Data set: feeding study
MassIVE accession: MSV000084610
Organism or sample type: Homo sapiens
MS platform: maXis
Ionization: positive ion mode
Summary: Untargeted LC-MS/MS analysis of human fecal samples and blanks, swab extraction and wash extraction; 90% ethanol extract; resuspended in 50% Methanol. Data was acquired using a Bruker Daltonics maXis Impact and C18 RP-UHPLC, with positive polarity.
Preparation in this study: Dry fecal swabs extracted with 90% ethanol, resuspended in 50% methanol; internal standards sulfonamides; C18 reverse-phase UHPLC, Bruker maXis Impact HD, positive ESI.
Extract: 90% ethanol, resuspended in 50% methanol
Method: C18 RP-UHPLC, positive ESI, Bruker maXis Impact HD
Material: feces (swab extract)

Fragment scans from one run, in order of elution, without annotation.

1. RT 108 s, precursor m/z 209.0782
s [>33%]: 162.055. m [8-33%]: 163.059; 144.045; 134.060; 116.049. w [<8%]: 176.975; 148.042; 145.050; 93.070; 92.048.

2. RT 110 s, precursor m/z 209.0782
s [>33%]: 162.056; 144.045. m [8-33%]: 148.040; 116.050. w [<8%]: 176.977; 164.060; 163.057; 156.975; 150.065; 134.060.

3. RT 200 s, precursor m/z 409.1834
s [>33%]: 409.184; 407.189. m [8-33%]: 349.184. w [<8%]: 365.146; 350.187; 277.099; 251.083; 233.071; 207.054; 189.043.

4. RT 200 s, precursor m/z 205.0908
s [>33%]: 189.044; 181.039; 163.028; 145.017; 139.051; 119.002; 100.991. m [8-33%]: 161.065; 143.000; 126.044.

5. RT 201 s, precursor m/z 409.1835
s [>33%]: 407.189; 349.184. m [8-33%]: 409.186. w [<8%]: 351.189; 350.187.

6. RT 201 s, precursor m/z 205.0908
s [>33%]: 189.043; 163.028; 145.017; 139.052; 100.991. m [8-33%]: 181.037; 161.064; 161.012; 126.043; 119.002.

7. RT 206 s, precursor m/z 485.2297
s [>33%]: 423.229; 295.157; 180.102. m [8-33%]: 424.234; 363.210; 350.201; 317.184; 296.163; 294.148; 181.109.

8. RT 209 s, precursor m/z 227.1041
s [>33%]: 207.054; 189.044; 181.039; 163.028; 161.065; 145.017; 139.051; 100.991. m [8-33%]: 183.078; 119.002.

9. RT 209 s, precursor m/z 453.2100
s [>33%]: 453.210. m [8-33%]: 451.215. w [<8%]: 409.174; 394.215; 393.212; 277.097; 251.082; 233.068; 227.106.

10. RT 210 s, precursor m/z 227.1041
s [>33%]: 207.054; 189.044; 181.038; 163.028; 161.064; 145.017; 139.051; 119.002; 100.991. m [8-33%]: 205.091.

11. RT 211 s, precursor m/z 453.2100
s [>33%]: 451.215. m [8-33%]: 453.212; 393.210. w [<8%]: 394.214.

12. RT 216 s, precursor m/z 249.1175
s [>33%]: 249.118; 233.071; 227.104; 207.055; 189.044; 183.078; 163.028; 161.066; 145.018; 100.992.

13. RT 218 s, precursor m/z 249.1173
s [>33%]: 233.070; 227.105; 207.055; 205.091; 189.044; 183.078; 163.028; 161.065; 145.018; 100.992.

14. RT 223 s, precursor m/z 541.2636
s [>33%]: 541.263. w [<8%]: 271.131.

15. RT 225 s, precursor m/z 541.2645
s [>33%]: 541.265; 539.270. m [8-33%]: 481.264. w [<8%]: 482.269.

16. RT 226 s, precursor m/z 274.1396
s [>33%]: 251.081; 233.070; 207.052; 193.066; 190.049; 189.044; 145.017; 120.047; 111.044; 100.992.

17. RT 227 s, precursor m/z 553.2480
s [>33%]: 553.249. m [8-33%]: 495.242. w [<8%]: 497.252; 496.248; 437.237; 323.146; 311.149; 295.151; 249.111; 215.140.

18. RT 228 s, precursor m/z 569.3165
s [>33%]: 569.317. w [<8%]: 569.720; 569.634.

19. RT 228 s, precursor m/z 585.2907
s [>33%]: 585.290. w [<8%]: 293.144.

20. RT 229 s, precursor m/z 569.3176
s [>33%]: 569.318. w [<8%]: 293.145.

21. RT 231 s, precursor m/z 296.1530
s [>33%]: 277.097; 251.079; 237.109; 233.073; 207.055; 189.044; 163.029; 161.067; 145.019; 111.043.

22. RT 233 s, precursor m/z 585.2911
s [>33%]: 585.291; 583.296. m [8-33%]: 525.292. w [<8%]: 526.295; 341.159; 315.162; 267.159; 180.104; 133.086; 89.060.

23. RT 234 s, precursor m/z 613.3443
s [>33%]: 613.345. w [<8%]: 315.158.

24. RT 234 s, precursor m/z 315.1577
s [>33%]: 315.158; 293.145; 277.098; 251.081; 233.071; 207.055; 189.045; 145.018. m [8-33%]: 163.028; 161.065.

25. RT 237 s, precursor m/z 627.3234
s [>33%]: 627.323. w [<8%]: 625.350; 624.035; 570.324; 569.319; 341.156; 307.160; 209.081; 182.084; 180.102.

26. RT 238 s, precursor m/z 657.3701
s [>33%]: 657.371. w [<8%]: 657.803; 657.712.

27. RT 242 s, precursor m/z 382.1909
s [>33%]: 382.190. m [8-33%]: 379.678; 238.110; 237.113; 220.098; 209.079; 195.100; 180.102; 162.020; 89.062.

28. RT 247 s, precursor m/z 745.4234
s [>33%]: 745.424.

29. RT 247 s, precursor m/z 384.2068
s [>33%]: 384.207. m [8-33%]: 381.700; 89.061. w [<8%]: 381.196; 277.097; 251.082; 233.070; 207.058; 177.114; 133.087.

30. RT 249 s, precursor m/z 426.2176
s [>33%]: 426.217; 302.023; 180.103. m [8-33%]: 423.711; 304.022; 181.108. w [<8%]: 423.208; 391.197; 303.029; 126.089.

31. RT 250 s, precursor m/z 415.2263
s [>33%]: 233.079. m [8-33%]: 347.170; 255.121; 251.081; 209.080; 207.056; 193.065; 180.105; 145.018; 89.061.

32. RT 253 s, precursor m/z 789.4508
s [>33%]: 789.451. w [<8%]: 786.408; 415.192; 403.198; 367.233; 351.199; 293.154; 209.081; 180.103; 116.074.

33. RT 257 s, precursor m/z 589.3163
s [>33%]: 589.316. m [8-33%]: 586.807; 586.307. w [<8%]: 587.309; 437.239; 393.213; 349.183; 261.133; 133.088; 89.061.

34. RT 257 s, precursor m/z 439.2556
s [>33%]: 177.113; 133.087; 89.061. m [8-33%]: 437.245; 435.222; 180.102; 144.079; 134.090; 102.068; 87.046.

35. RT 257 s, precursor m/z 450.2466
s [>33%]: 450.246. m [8-33%]: 447.237. w [<8%]: 448.236; 447.738; 277.097; 233.076; 180.104; 177.112; 133.087; 89.060.

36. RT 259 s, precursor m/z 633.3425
s [>33%]: 633.343. m [8-33%]: 630.837; 630.335; 343.169. w [<8%]: 631.832; 631.335; 437.236; 393.212; 133.088; 89.061.

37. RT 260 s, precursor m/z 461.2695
s [>33%]: 180.102; 177.116; 133.087; 89.060. m [8-33%]: 264.089; 166.090; 156.077; 144.078; 126.092; 123.042.

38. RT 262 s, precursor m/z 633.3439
s [>33%]: 633.342. m [8-33%]: 630.835; 630.334; 344.176. w [<8%]: 631.337; 512.242; 469.261; 343.168; 133.087; 89.061.

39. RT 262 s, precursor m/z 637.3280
s [>33%]: 637.327; 634.346; 633.844; 344.176; 343.169. m [8-33%]: 634.847; 512.245; 469.261; 345.178. w [<8%]: 635.346.

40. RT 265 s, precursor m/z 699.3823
s [>33%]: 699.382. m [8-33%]: 696.376. w [<8%]: 697.878; 697.377; 696.877; 481.265; 437.239; 393.213; 133.088; 89.061.

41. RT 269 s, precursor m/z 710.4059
s [>33%]: 707.370; 525.293; 437.240; 393.215; 349.187; 133.087; 89.060. m [8-33%]: 305.159; 261.133; 180.103.

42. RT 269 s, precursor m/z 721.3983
s [>33%]: 721.396. m [8-33%]: 718.890; 718.389. w [<8%]: 719.891; 719.390; 481.265; 437.241; 177.114; 133.087; 89.061.

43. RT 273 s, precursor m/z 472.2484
s [>33%]: 180.104. m [8-33%]: 469.315; 347.163; 345.147; 303.174; 191.108; 181.107; 168.066. w [<8%]: 219.103; 124.077.

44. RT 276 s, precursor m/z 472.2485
s [>33%]: 180.104. m [8-33%]: 347.163; 303.172; 181.108; 168.067. w [<8%]: 469.312; 348.166; 345.148; 304.175; 124.077.

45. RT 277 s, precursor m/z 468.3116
s [>33%]: 468.311; 180.104. m [8-33%]: 422.304; 347.163; 345.149; 303.172; 156.078; 110.072. w [<8%]: 343.134; 209.080.

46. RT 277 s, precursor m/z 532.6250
s [>33%]: 532.619; 481.265; 437.244; 180.104; 133.088; 89.061. m [8-33%]: 525.294; 393.211; 195.100; 123.043.

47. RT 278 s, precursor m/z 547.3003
s [>33%]: 547.293; 545.293; 525.292; 255.123; 209.081; 180.105; 137.059; 133.087; 89.062. m [8-33%]: 393.217.

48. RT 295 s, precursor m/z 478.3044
s [>33%]: 398.348; 380.336. m [8-33%]: 478.304; 399.351; 381.339. w [<8%]: 400.354; 382.342; 268.139; 238.126.

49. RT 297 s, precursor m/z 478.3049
s [>33%]: 398.347; 381.339; 380.336. m [8-33%]: 478.304; 399.351. w [<8%]: 382.342; 268.137; 238.126; 211.115; 180.103.

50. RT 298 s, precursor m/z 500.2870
s [>33%]: 500.288; 380.337. m [8-33%]: 381.341; 180.105. w [<8%]: 261.113; 237.112; 209.082; 195.103; 137.059; 123.043.

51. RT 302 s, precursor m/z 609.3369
s [>33%]: 180.105. m [8-33%]: 484.251; 303.174; 181.108. w [<8%]: 304.178; 287.142; 182.084; 164.074; 149.061; 124.078.

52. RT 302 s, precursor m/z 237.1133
s [>33%]: 105.036. m [8-33%]: 170.063; 165.012; 163.078; 143.073; 142.065; 137.098; 137.017; 123.082. w [<8%]: 115.056.

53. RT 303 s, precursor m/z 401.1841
s [>33%]: 168.105. m [8-33%]: 293.188; 274.148; 169.107; 150.094; 123.080; 123.045; 108.082; 107.050. w [<8%]: 166.090.

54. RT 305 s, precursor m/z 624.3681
s [>33%]: 622.037. m [8-33%]: 540.012. w [<8%]: 558.028; 477.997; 476.001; 455.995; 393.978; 331.961; 261.112; 149.062.

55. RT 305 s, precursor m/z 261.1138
s [>33%]: 261.113. m [8-33%]: 259.120; 123.080. w [<8%]: 169.091; 157.019; 147.119; 133.100; 97.066; 81.071; 67.052.

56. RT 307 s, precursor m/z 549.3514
s [>33%]: 300.187; 299.180. m [8-33%]: 549.351; 425.275; 424.265; 424.155; 301.190; 261.113; 260.145; 180.106.

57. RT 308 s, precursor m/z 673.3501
s [>33%]: 673.354. m [8-33%]: 385.189; 255.128; 237.111; 223.094; 209.080; 197.080; 181.087; 180.104; 123.043.

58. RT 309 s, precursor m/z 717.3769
s [>33%]: 717.378. m [8-33%]: 385.188; 255.123; 209.083; 197.084; 180.104. w [<8%]: 715.365; 399.202; 387.205; 181.087.

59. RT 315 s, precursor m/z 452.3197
s [>33%]: 452.319; 406.315. m [8-33%]: 408.326; 407.317; 237.113; 209.082; 180.105; 123.083; 123.043; 95.088.

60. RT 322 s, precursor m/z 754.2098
s [>33%]: 177.114; 133.086; 89.062. m [8-33%]: 255.122; 221.139; 188.105; 146.094; 124.082; 102.068; 87.045.
